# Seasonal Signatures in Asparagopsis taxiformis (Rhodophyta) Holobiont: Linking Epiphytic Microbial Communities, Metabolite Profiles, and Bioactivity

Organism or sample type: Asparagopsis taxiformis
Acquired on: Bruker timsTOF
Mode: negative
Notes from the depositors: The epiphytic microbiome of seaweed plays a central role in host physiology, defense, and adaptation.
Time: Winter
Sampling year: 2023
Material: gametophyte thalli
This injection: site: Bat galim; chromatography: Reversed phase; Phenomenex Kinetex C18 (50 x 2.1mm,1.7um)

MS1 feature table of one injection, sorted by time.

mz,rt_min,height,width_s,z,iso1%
204.914,0.23,1.3e3,16,-,-
322.864,0.26,1.3e3,15,-,-
198.954,0.28,1.1e3,8,-,-
174.993,0.31,1.4e3,11,-,-
176.936,0.33,1.5e3,7,-,-
152.003,0.48,2.8e3,9,-,-
376.879,0.48,2.5e3,7,-,-
584.909,0.48,2.3e3,7,-,-
202.836,0.57,3.0e3,13,-,-
181.010,0.57,2.5e3,11,-,-
301.028,0.61,2.6e3,7,-,-
403.073,0.61,2.6e3,7,-,-
117.005,0.61,2.2e3,10,-,-
256.997,0.61,2.2e3,6,-,-
180.843,0.61,1.6e3,7,-,-
145.000,0.63,1.8e3,6,-,-
236.993,0.63,1.6e3,6,-,-
329.021,0.63,1.3e3,6,-,-
332.982,0.65,2.9e3,8,-,-
188.906,0.65,2.4e3,15,-,-
345.001,0.65,2.2e3,11,-,-
158.998,0.70,1.4e3,11,-,-
718.316,0.90,1.2e3,19,-,-
312.876,0.97,1.5e3,7,-,-
156.944,0.99,1.2e3,10,-,-
222.931,1.09,1.4e3,10,-,-
190.919,1.13,2.1e3,83,-,-
320.865,1.13,1.5e3,16,-,-
211.918,1.16,1.8e3,24,-,-
229.889,1.18,1.4e3,27,-,-
148.962,1.20,2.2e3,65,-,-
228.907,1.20,1.2e3,10,-,-
291.871,1.23,2.3e3,50,-,-
249.885,1.26,1.3e3,9,-,-
324.857,1.30,1.7e3,54,-,-
294.879,1.32,1.2e3,10,-,-
382.819,1.33,1.4e3,34,-,-
444.799,1.40,1.3e3,19,-,-
352.841,1.42,1.9e3,51,-,-
100.973,1.42,1.4e3,20,-,-
332.845,1.44,1.6e3,56,-,-
280.906,1.45,1.5e3,82,-,-
377.838,1.47,1.5e3,38,-,-
299.859,1.52,1.5e3,31,-,-
405.823,1.56,1.1e3,5,-,-
294.879,1.57,1.3e3,21,-,-
327.865,1.62,1.9e3,41,-,-
255.234,1.62,1.4e3,6,-,-
282.871,1.64,2.2e3,73,-,-
298.902,1.64,1.8e3,98,-,-
232.897,1.64,1.8e3,70,-,-
302.866,1.64,1.6e3,31,-,-
280.874,1.64,1.1e3,4,-,-
252.893,1.69,2.7e3,66,-,-
219.907,1.73,2.1e3,64,-,-
438.810,1.78,1.3e3,9,-,-
382.818,1.88,1.3e3,6,-,-
344.852,1.90,1.6e3,81,-,-
306.898,1.90,1.3e3,8,-,-
385.827,1.90,1.2e3,9,-,-
335.853,1.95,2.2e3,71,-,-
285.880,1.97,2.2e3,144,-,-
302.867,1.97,1.6e3,25,-,-
198.954,1.98,2.0e3,142,-,-
280.874,1.98,1.3e3,20,-,-
355.849,2.04,1.6e3,40,-,-
255.234,2.07,1.3e3,12,-,-
346.847,2.09,1.5e3,15,-,-
306.898,2.17,1.6e3,13,-,-
494.799,2.17,1.3e3,14,-,-
305.876,2.21,2.3e3,143,-,-
280.875,2.31,1.1e3,7,-,-
255.902,2.36,1.4e3,28,-,-
355.850,2.36,1.3e3,12,-,-
346.847,2.40,1.4e3,12,-,-
358.859,2.43,1.4e3,23,-,-
100.986,2.52,1.4e3,11,-,-
355.849,2.64,1.4e3,8,-,-
494.800,2.65,1.7e3,38,-,-
116.951,2.69,2.4e3,292,-,-
280.875,2.74,1.3e3,19,-,-
358.858,2.84,1.3e3,14,-,-
176.936,2.86,1.4e3,24,-,-
280.905,2.86,1.1e3,12,-,-
255.234,2.89,1.4e3,20,-,-
350.870,2.91,1.3e3,10,-,-
338.862,2.96,2.2e3,164,-,-
434.844,2.96,1.1e3,13,-,-
255.234,3.00,1.6e3,22,-,-
428.827,3.01,1.6e3,86,-,-
358.858,3.07,1.5e3,19,-,-
176.936,3.17,1.3e3,16,-,-
132.982,3.34,1.1e3,5,-,-
494.800,3.39,1.6e3,80,-,-
361.867,3.44,1.3e3,9,-,-
255.234,3.44,1.2e3,8,-,-
304.919,3.49,1.2e3,22,-,-
370.891,3.49,1.2e3,14,-,-
280.875,3.58,1.3e3,15,-,-
411.840,3.65,1.3e3,13,-,-
